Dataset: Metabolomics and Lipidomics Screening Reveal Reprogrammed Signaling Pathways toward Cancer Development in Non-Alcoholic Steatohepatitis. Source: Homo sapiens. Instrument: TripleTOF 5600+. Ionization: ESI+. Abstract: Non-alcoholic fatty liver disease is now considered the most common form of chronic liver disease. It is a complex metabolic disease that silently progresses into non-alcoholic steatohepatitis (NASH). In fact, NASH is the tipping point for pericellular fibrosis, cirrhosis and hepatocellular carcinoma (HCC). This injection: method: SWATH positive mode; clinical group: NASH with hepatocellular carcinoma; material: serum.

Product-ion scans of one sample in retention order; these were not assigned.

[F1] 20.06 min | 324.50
ProductMz & relative abundance \\
197.928 & 1000 \\
281.249 & 474 \\
321.239 & 322 \\
317.113 & 292 \\
301.140 & 286 \\
147.081 & 250 \\
304.299 & 248 \\
285.240 & 235 \\
96.948 & 224 \\
300.353 & 188 \\

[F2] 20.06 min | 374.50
ProductMz & relative abundance \\
199.925 & 1000 \\
351.928 & 689 \\
149.022 & 650 \\
331.262 & 549 \\
343.266 & 423 \\
361.278 & 333 \\
201.921 & 329 \\
124.982 & 314 \\
355.067 & 312 \\
355.270 & 301 \\

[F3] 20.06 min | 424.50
ProductMz & relative abundance \\
223.169 & 1000 \\
413.332 & 794 \\
371.292 & 664 \\
387.304 & 663 \\
391.307 & 502 \\
373.289 & 464 \\
411.323 & 453 \\
409.308 & 446 \\
221.152 & 442 \\
355.266 & 441 \\

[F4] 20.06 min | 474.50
ProductMz & relative abundance \\
447.345 & 1000 \\
465.351 & 993 \\
466.327 & 873 \\
463.339 & 853 \\
429.334 & 808 \\
449.359 & 700 \\
431.348 & 665 \\
445.330 & 561 \\
413.338 & 502 \\
448.342 & 501 \\

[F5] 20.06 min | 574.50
ProductMz & relative abundance \\
550.630 & 1000 \\
561.413 & 875 \\
551.386 & 771 \\
567.343 & 670 \\
550.388 & 617 \\
556.441 & 510 \\
562.406 & 445 \\
571.342 & 439 \\
552.405 & 430 \\
551.636 & 421 \\

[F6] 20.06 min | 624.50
ProductMz & relative abundance \\
621.398 & 1000 \\
610.182 & 708 \\
601.470 & 582 \\
355.073 & 479 \\
600.472 & 472 \\
611.184 & 431 \\
616.176 & 377 \\
612.182 & 371 \\
622.409 & 275 \\
609.446 & 266 \\

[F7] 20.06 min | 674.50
ProductMz & relative abundance \\
184.074 & 1000 \\
665.426 & 668 \\
666.438 & 363 \\
661.413 & 326 \\
663.425 & 303 \\
667.437 & 202 \\
655.369 & 178 \\
664.440 & 121 \\
659.404 & 114 \\
503.304 & 96 \\

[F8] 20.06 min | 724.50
ProductMz & relative abundance \\
703.572 & 1000 \\
184.072 & 753 \\
704.579 & 498 \\
713.496 & 201 \\
705.575 & 194 \\
709.446 & 182 \\
702.537 & 107 \\
701.545 & 106 \\
714.500 & 70 \\
708.493 & 65 \\

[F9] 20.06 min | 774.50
ProductMz & relative abundance \\
768.514 & 1000 \\
767.500 & 923 \\
184.074 & 904 \\
758.218 & 895 \\
759.219 & 834 \\
760.566 & 791 \\
753.481 & 629 \\
577.481 & 541 \\
756.528 & 500 \\
760.222 & 449 \\

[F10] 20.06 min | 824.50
ProductMz & relative abundance \\
820.593 & 1000 \\
811.505 & 495 \\
809.501 & 469 \\
810.548 & 461 \\
804.598 & 421 \\
818.518 & 369 \\
821.604 & 363 \\
184.073 & 335 \\
802.589 & 328 \\
803.512 & 328 \\

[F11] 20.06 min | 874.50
ProductMz & relative abundance \\
855.551 & 1000 \\
867.521 & 718 \\
856.528 & 683 \\
871.595 & 560 \\
864.655 & 529 \\
857.531 & 524 \\
867.811 & 494 \\
864.601 & 463 \\
577.525 & 431 \\
546.356 & 419 \\

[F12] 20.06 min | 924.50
ProductMz & relative abundance \\
907.676 & 1000 \\
906.661 & 891 \\
627.536 & 664 \\
909.639 & 561 \\
913.005 & 548 \\
628.532 & 455 \\
908.679 & 453 \\
915.033 & 453 \\
913.594 & 423 \\
909.259 & 375 \\

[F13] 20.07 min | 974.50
ProductMz & relative abundance \\
958.546 & 1000 \\
503.313 & 791 \\
968.369 & 719 \\
966.667 & 718 \\
955.597 & 683 \\
958.166 & 661 \\
965.701 & 631 \\
962.590 & 628 \\
954.584 & 626 \\
548.351 & 520 \\

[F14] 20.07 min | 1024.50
ProductMz & relative abundance \\
1001.683 & 1000 \\
1021.594 & 812 \\
1010.579 & 665 \\
1010.713 & 661 \\
1019.620 & 643 \\
1020.687 & 556 \\
1015.674 & 514 \\
1013.733 & 511 \\
1007.423 & 469 \\
557.260 & 382 \\

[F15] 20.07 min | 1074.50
ProductMz & relative abundance \\
1054.683 & 1000 \\
1055.694 & 725 \\
1057.679 & 683 \\
1068.992 & 555 \\
546.341 & 522 \\
1070.807 & 472 \\
1061.614 & 448 \\
1067.651 & 384 \\
583.281 & 381 \\
1068.639 & 341 \\

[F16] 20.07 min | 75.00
ProductMz & relative abundance \\
59.050 & 1000 \\
53.002 & 145 \\
69.046 & 142 \\
60.053 & 124 \\
61.033 & 94 \\
53.039 & 70 \\
58.064 & 55 \\
65.040 & 54 \\
58.872 & 40 \\
72.082 & 36 \\

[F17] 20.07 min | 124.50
ProductMz & relative abundance \\
118.086 & 1000 \\
58.065 & 619 \\
59.050 & 445 \\
65.039 & 305 \\
121.031 & 272 \\
72.082 & 200 \\
93.035 & 199 \\
59.074 & 182 \\
115.050 & 178 \\
77.037 & 163 \\

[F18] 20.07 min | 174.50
ProductMz & relative abundance \\
158.155 & 1000 \\
149.024 & 519 \\
135.045 & 232 \\
163.041 & 193 \\
135.110 & 182 \\
158.096 & 161 \\
157.087 & 159 \\
170.095 & 153 \\
165.079 & 144 \\
162.117 & 143 \\

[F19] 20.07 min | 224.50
ProductMz & relative abundance \\
149.023 & 1000 \\
205.159 & 910 \\
220.184 & 259 \\
129.067 & 202 \\
145.100 & 191 \\
159.070 & 184 \\
177.056 & 179 \\
217.108 & 176 \\
119.085 & 174 \\
221.182 & 173 \\

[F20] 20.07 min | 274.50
ProductMz & relative abundance \\
149.021 & 1000 \\
150.025 & 131 \\
205.084 & 106 \\
256.297 & 62 \\
121.027 & 40 \\
57.069 & 32 \\
270.277 & 30 \\
206.088 & 21 \\
257.299 & 21 \\
74.096 & 19 \\

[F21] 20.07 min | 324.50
ProductMz & relative abundance \\
197.928 & 1000 \\
281.249 & 532 \\
304.303 & 365 \\
321.241 & 355 \\
317.118 & 304 \\
147.081 & 276 \\
321.902 & 251 \\
300.354 & 217 \\
301.143 & 204 \\
285.243 & 187 \\

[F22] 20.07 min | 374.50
ProductMz & relative abundance \\
199.925 & 1000 \\
149.023 & 645 \\
331.265 & 598 \\
343.261 & 499 \\
201.921 & 337 \\
351.934 & 322 \\
371.311 & 315 \\
345.283 & 301 \\
319.265 & 300 \\
361.274 & 270 \\

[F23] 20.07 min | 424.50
ProductMz & relative abundance \\
413.336 & 1000 \\
389.336 & 678 \\
403.343 & 628 \\
415.316 & 507 \\
421.331 & 463 \\
331.260 & 462 \\
355.262 & 434 \\
223.170 & 432 \\
414.337 & 362 \\
387.305 & 359 \\

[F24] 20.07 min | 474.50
ProductMz & relative abundance \\
447.345 & 1000 \\
465.355 & 913 \\
466.329 & 805 \\
429.336 & 766 \\
449.361 & 590 \\
445.327 & 561 \\
431.349 & 514 \\
463.337 & 502 \\
467.360 & 433 \\
413.337 & 393 \\

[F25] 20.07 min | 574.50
ProductMz & relative abundance \\
561.410 & 1000 \\
550.631 & 673 \\
551.377 & 571 \\
567.341 & 518 \\
556.441 & 482 \\
551.633 & 387 \\
550.387 & 359 \\
553.389 & 333 \\
562.414 & 328 \\
552.394 & 326 \\

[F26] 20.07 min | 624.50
ProductMz & relative abundance \\
621.403 & 1000 \\
610.184 & 752 \\
600.465 & 577 \\
355.073 & 513 \\
611.180 & 418 \\
612.180 & 414 \\
622.409 & 358 \\
601.472 & 353 \\
459.279 & 263 \\
611.352 & 261 \\

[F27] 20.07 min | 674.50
ProductMz & relative abundance \\
184.073 & 1000 \\
665.425 & 732 \\
666.429 & 404 \\
661.416 & 303 \\
663.429 & 229 \\
667.444 & 193 \\
655.386 & 158 \\
662.414 & 134 \\
659.388 & 134 \\
656.386 & 125 \\

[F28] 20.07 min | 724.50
ProductMz & relative abundance \\
703.572 & 1000 \\
184.072 & 793 \\
704.576 & 581 \\
713.498 & 315 \\
709.440 & 249 \\
705.576 & 220 \\
714.497 & 117 \\
715.501 & 117 \\
702.535 & 105 \\
701.546 & 101 \\

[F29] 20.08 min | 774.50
ProductMz & relative abundance \\
184.071 & 1000 \\
760.543 & 886 \\
758.566 & 642 \\
753.480 & 618 \\
759.220 & 617 \\
768.491 & 590 \\
761.547 & 542 \\
766.529 & 532 \\
767.495 & 523 \\
754.465 & 507 \\

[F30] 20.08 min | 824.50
ProductMz & relative abundance \\
804.559 & 1000 \\
801.450 & 743 \\
811.516 & 596 \\
803.606 & 523 \\
821.607 & 492 \\
805.445 & 488 \\
184.074 & 467 \\
809.518 & 467 \\
820.622 & 435 \\
819.497 & 421 \\

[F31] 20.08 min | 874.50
ProductMz & relative abundance \\
869.570 & 1000 \\
864.632 & 670 \\
865.619 & 670 \\
856.574 & 667 \\
855.540 & 570 \\
603.539 & 528 \\
852.805 & 496 \\
859.522 & 487 \\
855.599 & 484 \\
854.563 & 459 \\

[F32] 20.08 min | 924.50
ProductMz & relative abundance \\
906.663 & 1000 \\
627.537 & 432 \\
909.549 & 394 \\
904.572 & 340 \\
901.524 & 308 \\
916.403 & 260 \\
628.532 & 258 \\
907.550 & 248 \\
922.638 & 209 \\
905.594 & 207 \\

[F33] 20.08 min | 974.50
ProductMz & relative abundance \\
972.629 & 1000 \\
503.314 & 984 \\
505.340 & 960 \\
966.665 & 805 \\
951.605 & 770 \\
957.519 & 767 \\
963.496 & 746 \\
900.211 & 726 \\
965.516 & 662 \\
506.337 & 660 \\

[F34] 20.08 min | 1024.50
ProductMz & relative abundance \\
1014.569 & 1000 \\
1018.649 & 833 \\
1013.382 & 646 \\
548.344 & 599 \\
546.339 & 530 \\
1021.629 & 482 \\
1014.680 & 478 \\
1015.534 & 425 \\
1021.924 & 391 \\
1005.686 & 387 \\

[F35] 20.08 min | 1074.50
ProductMz & relative abundance \\
1069.626 & 1000 \\
1050.648 & 963 \\
1064.715 & 855 \\
1052.805 & 854 \\
1054.691 & 816 \\
1056.741 & 710 \\
548.336 & 695 \\
531.368 & 685 \\
1066.901 & 642 \\
1059.640 & 640 \\

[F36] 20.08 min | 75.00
ProductMz & relative abundance \\
59.049 & 1000 \\
69.044 & 183 \\
53.002 & 158 \\
60.047 & 140 \\
61.027 & 94 \\
58.065 & 80 \\
56.051 & 64 \\
70.065 & 63 \\
60.080 & 48 \\
53.037 & 43 \\

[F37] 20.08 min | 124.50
ProductMz & relative abundance \\
118.086 & 1000 \\
59.049 & 565 \\
58.064 & 419 \\
65.038 & 322 \\
73.065 & 300 \\
121.030 & 292 \\
72.082 & 150 \\
120.082 & 150 \\
91.054 & 149 \\
108.078 & 142 \\

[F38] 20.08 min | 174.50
ProductMz & relative abundance \\
158.154 & 1000 \\
149.024 & 528 \\
135.043 & 227 \\
163.040 & 212 \\
102.094 & 211 \\
170.098 & 177 \\
105.071 & 161 \\
159.160 & 138 \\
158.095 & 136 \\
123.085 & 125 \\

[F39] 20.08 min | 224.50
ProductMz & relative abundance \\
205.156 & 1000 \\
149.024 & 812 \\
220.183 & 373 \\
159.063 & 226 \\
177.126 & 212 \\
207.165 & 180 \\
206.161 & 174 \\
145.102 & 169 \\
93.071 & 160 \\
214.087 & 159 \\

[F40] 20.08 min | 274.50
ProductMz & relative abundance \\
149.023 & 1000 \\
150.027 & 165 \\
205.084 & 59 \\
256.299 & 49 \\
57.069 & 32 \\
121.029 & 31 \\
270.275 & 24 \\
74.095 & 19 \\
251.199 & 18 \\
206.088 & 17 \\

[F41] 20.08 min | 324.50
ProductMz & relative abundance \\
197.928 & 1000 \\
281.248 & 654 \\
304.299 & 542 \\
321.242 & 486 \\
301.140 & 404 \\
317.116 & 331 \\
147.080 & 271 \\
96.950 & 255 \\
321.905 & 238 \\
299.259 & 207 \\

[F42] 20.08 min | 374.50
ProductMz & relative abundance \\
199.927 & 1000 \\
149.024 & 906 \\
343.263 & 558 \\
361.277 & 346 \\
331.267 & 342 \\
201.920 & 330 \\
333.285 & 312 \\
349.277 & 309 \\
347.260 & 303 \\
351.934 & 300 \\

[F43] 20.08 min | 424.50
ProductMz & relative abundance \\
413.338 & 1000 \\
391.297 & 687 \\
389.329 & 677 \\
223.168 & 616 \\
421.322 & 561 \\
373.278 & 517 \\
419.315 & 505 \\
387.310 & 483 \\
409.320 & 477 \\
401.297 & 476 \\

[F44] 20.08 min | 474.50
ProductMz & relative abundance \\
465.355 & 1000 \\
447.346 & 977 \\
466.333 & 823 \\
429.338 & 793 \\
449.359 & 645 \\
463.344 & 598 \\
445.332 & 549 \\
431.349 & 520 \\
448.349 & 482 \\
413.338 & 406 \\

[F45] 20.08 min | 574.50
ProductMz & relative abundance \\
561.416 & 1000 \\
550.631 & 910 \\
551.372 & 772 \\
556.442 & 595 \\
551.635 & 576 \\
552.394 & 434 \\
567.349 & 428 \\
562.409 & 427 \\
550.377 & 408 \\
571.338 & 383 \\

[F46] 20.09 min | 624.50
ProductMz & relative abundance \\
621.394 & 1000 \\
610.180 & 674 \\
601.468 & 581 \\
355.068 & 549 \\
600.464 & 494 \\
612.178 & 431 \\
622.395 & 424 \\
611.188 & 398 \\
616.168 & 355 \\
611.348 & 265 \\

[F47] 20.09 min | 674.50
ProductMz & relative abundance \\
184.071 & 1000 \\
665.421 & 687 \\
666.432 & 330 \\
667.441 & 222 \\
664.453 & 203 \\
661.406 & 186 \\
659.382 & 151 \\
655.375 & 151 \\
663.414 & 150 \\
616.174 & 148 \\

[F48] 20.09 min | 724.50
ProductMz & relative abundance \\
703.572 & 1000 \\
184.073 & 807 \\
704.575 & 523 \\
713.493 & 276 \\
709.449 & 209 \\
705.585 & 175 \\
714.494 & 116 \\
716.509 & 93 \\
710.438 & 90 \\
702.529 & 76 \\

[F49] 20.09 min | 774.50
ProductMz & relative abundance \\
184.073 & 1000 \\
758.228 & 927 \\
755.598 & 698 \\
759.374 & 685 \\
759.229 & 672 \\
756.579 & 670 \\
754.459 & 612 \\
759.529 & 571 \\
760.547 & 571 \\
760.218 & 556 \\

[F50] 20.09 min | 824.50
ProductMz & relative abundance \\
820.592 & 1000 \\
804.580 & 775 \\
811.535 & 538 \\
801.434 & 466 \\
809.479 & 445 \\
804.040 & 444 \\
184.073 & 441 \\
307.259 & 416 \\
817.640 & 413 \\
814.555 & 410 \\

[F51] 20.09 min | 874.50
ProductMz & relative abundance \\
855.545 & 1000 \\
852.579 & 651 \\
603.528 & 643 \\
859.561 & 620 \\
858.521 & 620 \\
871.601 & 589 \\
862.498 & 581 \\
850.616 & 491 \\
864.589 & 474 \\
860.504 & 473 \\

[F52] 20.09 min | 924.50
ProductMz & relative abundance \\
906.665 & 1000 \\
922.007 & 989 \\
627.531 & 978 \\
628.536 & 817 \\
922.656 & 656 \\
904.590 & 633 \\
912.483 & 616 \\
913.566 & 560 \\
914.226 & 539 \\
902.595 & 533 \\

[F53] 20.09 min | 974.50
ProductMz & relative abundance \\
898.203 & 1000 \\
546.325 & 939 \\
966.687 & 842 \\
965.515 & 680 \\
972.436 & 653 \\
964.544 & 594 \\
532.371 & 565 \\
962.603 & 539 \\
521.318 & 519 \\
965.665 & 489 \\

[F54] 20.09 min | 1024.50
ProductMz & relative abundance \\
1009.743 & 1000 \\
1011.654 & 782 \\
1015.521 & 683 \\
1020.942 & 681 \\
548.353 & 659 \\
1008.827 & 655 \\
1008.677 & 626 \\
1001.595 & 601 \\
1019.569 & 579 \\
1004.552 & 520 \\

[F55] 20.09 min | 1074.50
ProductMz & relative abundance \\
1051.604 & 1000 \\
1064.790 & 790 \\
1064.070 & 670 \\
599.354 & 632 \\
1068.658 & 616 \\
1064.972 & 559 \\
1053.491 & 559 \\
1070.581 & 535 \\
1062.409 & 533 \\
1061.651 & 505 \\

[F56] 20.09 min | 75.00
ProductMz & relative abundance \\
59.049 & 1000 \\
69.045 & 175 \\
53.001 & 135 \\
61.030 & 108 \\
53.039 & 84 \\
70.063 & 81 \\
60.054 & 65 \\
72.080 & 56 \\
58.031 & 45 \\
72.045 & 29 \\

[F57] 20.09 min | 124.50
ProductMz & relative abundance \\
118.087 & 1000 \\
58.066 & 693 \\
59.049 & 488 \\
65.039 & 417 \\
121.028 & 295 \\
91.054 & 210 \\
121.092 & 203 \\
72.080 & 200 \\
73.065 & 168 \\
59.073 & 164 \\

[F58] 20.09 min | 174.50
ProductMz & relative abundance \\
158.152 & 1000 \\
149.022 & 466 \\
102.091 & 195 \\
135.102 & 162 \\
135.043 & 154 \\
162.112 & 131 \\
156.081 & 125 \\
117.059 & 116 \\
171.105 & 108 \\
112.895 & 106 \\

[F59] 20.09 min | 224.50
ProductMz & relative abundance \\
149.024 & 1000 \\
205.160 & 902 \\
220.183 & 315 \\
159.067 & 248 \\
129.071 & 226 \\
145.102 & 199 \\
207.161 & 177 \\
119.085 & 168 \\
77.037 & 158 \\
217.109 & 153 \\

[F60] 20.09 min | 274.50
ProductMz & relative abundance \\
149.023 & 1000 \\
150.026 & 144 \\
205.086 & 62 \\
256.301 & 59 \\
121.028 & 39 \\
57.069 & 34 \\
74.096 & 21 \\
149.130 & 21 \\
270.279 & 19 \\
257.303 & 17 \\
